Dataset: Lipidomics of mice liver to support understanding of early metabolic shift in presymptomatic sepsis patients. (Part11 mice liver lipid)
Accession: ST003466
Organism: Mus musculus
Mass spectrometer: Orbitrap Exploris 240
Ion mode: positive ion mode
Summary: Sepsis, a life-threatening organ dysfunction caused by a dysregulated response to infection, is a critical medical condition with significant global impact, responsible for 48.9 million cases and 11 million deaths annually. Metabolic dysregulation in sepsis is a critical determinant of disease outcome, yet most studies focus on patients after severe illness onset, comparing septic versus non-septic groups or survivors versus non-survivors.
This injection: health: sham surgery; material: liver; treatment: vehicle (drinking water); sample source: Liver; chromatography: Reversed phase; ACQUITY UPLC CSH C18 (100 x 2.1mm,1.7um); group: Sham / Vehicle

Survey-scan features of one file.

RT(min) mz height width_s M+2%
3.13 517.344 1.6e5 3 -
3.13 503.224 1.6e5 6 -
3.13 854.488 1.4e5 4 -
3.14 769.574 1.6e6 3 12
3.14 741.582 1.3e6 3 11
3.14 791.548 1.0e6 3 32
3.14 557.443 8.1e5 3 -
3.14 853.538 7.4e5 5 21
3.14 785.598 4.3e5 3 45
3.14 818.566 4.2e5 3 -
3.14 768.578 4.0e5 3 -
3.14 825.534 3.8e5 3 -
3.14 768.651 3.0e5 4 -
3.14 785.548 2.9e5 4 -
3.14 875.521 2.8e5 5 -
3.14 579.244 2.6e5 7 -
3.14 838.560 2.4e5 3 -
3.14 737.098 2.4e5 3 -
3.14 871.541 2.3e5 5 -
3.14 869.562 2.2e5 4 -
3.14 1037.828 1.8e5 3 -
3.14 805.568 1.8e5 3 -
3.14 725.610 1.8e5 3 -
3.14 707.605 1.8e5 3 -
3.14 461.241 1.6e5 3 -
3.14 857.495 1.6e5 3 -
3.14 502.410 1.6e5 3 -
3.14 553.408 1.5e5 6 -
3.15 341.305 1.4e6 5 -
3.15 397.272 1.0e6 3 -
3.15 371.240 7.4e5 5 -
3.15 429.279 4.9e5 6 -
3.15 770.535 4.2e5 3 -
3.15 780.516 4.1e5 5 29
3.15 331.248 3.0e5 5 -
3.15 848.516 3.0e5 9 20
3.15 376.342 2.9e5 3 -
3.15 238.099 2.4e5 44 -
3.15 503.328 2.2e5 3 -
3.15 1006.719 1.9e5 7 -
3.15 572.437 1.7e5 24 -
3.15 859.538 1.7e5 5 -
3.15 760.648 1.6e5 4 -
3.15 936.568 1.5e5 9 -
3.16 718.501 2.6e5 5 -
3.16 1034.677 1.7e5 6 -
3.16 408.368 1.5e5 27 -
3.17 798.699 1.7e6 7 16
3.17 784.684 5.4e5 5 -
3.17 769.672 4.8e5 5 -
3.17 797.702 3.8e5 7 -
3.17 595.207 2.6e5 7 -
3.17 495.230 1.7e5 7 -
3.17 336.326 1.6e5 3 -
3.18 480.405 2.9e5 3 -
3.18 424.342 1.8e5 3 -
3.18 642.174 1.5e5 3 -
3.18 452.374 1.5e5 3 -
3.19 614.143 1.3e6 4 36
3.20 593.158 2.4e5 5 44
3.20 772.464 1.7e5 4 -
3.20 716.401 1.4e5 5 -
3.23 550.236 9.1e5 3 29
3.23 429.089 4.6e5 4 30
3.23 505.178 2.4e5 4 27
3.23 449.115 2.0e5 4 -
3.24 391.284 2.6e5 4 -
3.24 658.202 2.0e5 3 44
3.25 438.379 2.2e5 44 -
3.25 413.267 1.7e5 5 -
3.25 464.374 1.6e5 5 -
3.25 436.343 1.5e5 3 -
3.26 554.176 1.7e6 4 30
3.26 582.207 1.2e6 3 35
3.26 519.139 1.1e6 4 31
3.26 559.132 5.2e5 4 29
3.26 575.106 4.6e5 4 44
3.26 447.099 3.8e5 3 20
3.26 596.223 3.1e5 4 32
3.27 503.108 4.3e5 4 31
3.27 524.130 2.9e5 4 -
3.27 507.103 2.1e5 4 -
3.28 656.226 4.6e5 9 38
3.28 611.168 3.2e5 4 -
3.28 521.117 3.1e5 3 31
3.28 755.561 2.5e5 3 -
3.28 568.192 2.2e5 3 -
3.28 778.212 2.0e5 3 67
3.30 496.421 2.0e5 41 -
3.30 232.928 1.6e5 31 -
3.31 241.180 1.6e6 3 -
3.31 388.342 1.4e6 3 -
3.31 202.078 1.3e6 7 -
3.31 414.358 8.4e5 3 -
3.31 402.358 4.0e5 4 -
3.31 295.263 2.1e5 3 -
3.31 470.369 1.6e5 23 -
3.31 868.646 1.5e5 7 -
3.31 458.420 1.5e5 3 -
3.31 701.861 1.5e5 11 -
3.33 203.086 2.6e5 4 -
3.33 301.237 1.8e5 3 -
3.33 556.442 1.7e5 34 -
3.33 614.484 1.6e5 44 -
3.34 482.405 2.6e5 44 -
3.35 282.905 3.0e5 32 -
3.39 452.446 3.9e5 4 -
3.40 340.285 1.7e5 4 -
3.41 506.209 2.0e5 3 -
3.43 297.082 4.3e5 4 -
3.43 355.070 3.0e5 4 18
3.44 656.226 5.7e5 4 28
3.44 593.158 3.8e5 3 24
3.44 431.068 3.0e5 4 31
3.44 299.062 2.1e5 5 -
3.44 670.242 2.0e5 4 25
3.44 633.149 1.9e5 4 -
3.44 684.257 1.5e5 3 -
3.45 538.145 7.9e5 4 30
3.45 521.118 3.0e5 4 -
3.45 659.203 1.8e5 3 -
3.45 649.124 1.6e5 3 -
3.46 630.174 3.3e5 3 43
3.46 658.203 2.6e5 4 -
3.47 490.426 2.1e5 6 -
3.50 558.405 1.9e5 3 -
3.51 512.467 1.5e5 4 -
3.54 518.375 2.5e5 4 -
3.55 546.407 8.6e5 4 -
3.55 473.318 6.3e5 4 -
3.55 368.425 4.1e5 6 -
3.56 555.362 4.2e5 7 -
3.56 223.064 2.4e5 5 -
3.56 584.451 2.2e5 3 -
3.56 559.074 1.9e5 3 37
3.56 503.108 1.7e5 4 -
3.57 566.176 1.2e6 4 32
3.57 299.062 4.5e5 5 -
3.57 580.192 2.5e5 4 35
3.57 297.083 2.4e5 5 -
3.60 478.178 3.7e5 3 25
3.60 355.070 3.1e5 5 24
3.60 645.434 1.5e5 8 -
3.63 362.298 1.0e6 4 -
3.65 562.402 4.3e5 3 -
3.65 489.313 2.1e5 4 -
3.67 838.560 3.8e5 4 16
3.68 518.376 8.8e5 4 -
3.68 481.284 6.3e5 3 -
3.68 497.258 2.8e5 3 -
3.68 560.423 2.4e5 3 -
3.68 407.316 1.7e5 3 -
3.73 746.222 5.1e5 5 -
3.74 463.131 1.5e6 3 -
3.74 729.225 1.4e6 5 -
3.74 355.070 1.4e6 5 -
3.74 299.062 9.5e5 5 -
3.74 225.043 9.2e5 3 -
3.74 227.450 8.5e5 4 -
3.74 743.239 5.7e5 5 -
3.74 519.140 4.9e5 6 -
3.75 297.083 1.6e6 4 -
3.75 703.150 1.6e6 5 -
3.75 359.028 9.5e5 4 -
3.75 718.229 7.8e5 6 -
3.75 338.343 4.6e5 5 -
3.76 595.156 1.6e6 5 -
3.76 388.394 1.4e6 54 -
3.76 716.229 1.3e6 5 -
3.76 727.140 1.2e6 5 -
3.76 633.151 9.6e5 4 -
3.77 656.226 1.8e6 6 32
3.77 649.123 6.3e5 4 -
3.77 670.243 4.1e5 3 -
3.79 640.478 2.3e5 5 -
3.79 470.368 1.7e5 11 -
3.80 790.558 5.8e5 5 -
3.80 368.425 2.6e5 55 -
3.80 720.874 1.6e5 21 -
3.81 238.099 1.7e5 55 -
3.82 354.409 4.5e5 5 -
3.82 544.391 3.1e5 6 -
3.82 668.509 2.1e5 5 -
3.83 572.422 9.1e5 6 -
3.83 499.334 4.8e5 5 -
3.83 696.542 1.8e5 5 -
3.83 740.222 1.6e5 16 -
3.85 814.558 2.7e5 5 -
3.91 340.394 9.1e5 5 -
3.91 360.324 2.6e5 4 -
3.91 675.677 2.2e5 3 -
3.91 560.423 1.6e5 3 -
3.92 860.544 2.5e5 4 19
3.92 624.520 1.5e5 4 -
3.95 688.162 1.1e6 5 46
4.01 371.240 2.5e5 5 -
4.01 232.928 1.4e5 55 -
4.03 586.439 6.9e5 4 9
4.03 513.349 4.8e5 4 -
4.03 732.221 3.7e5 3 53
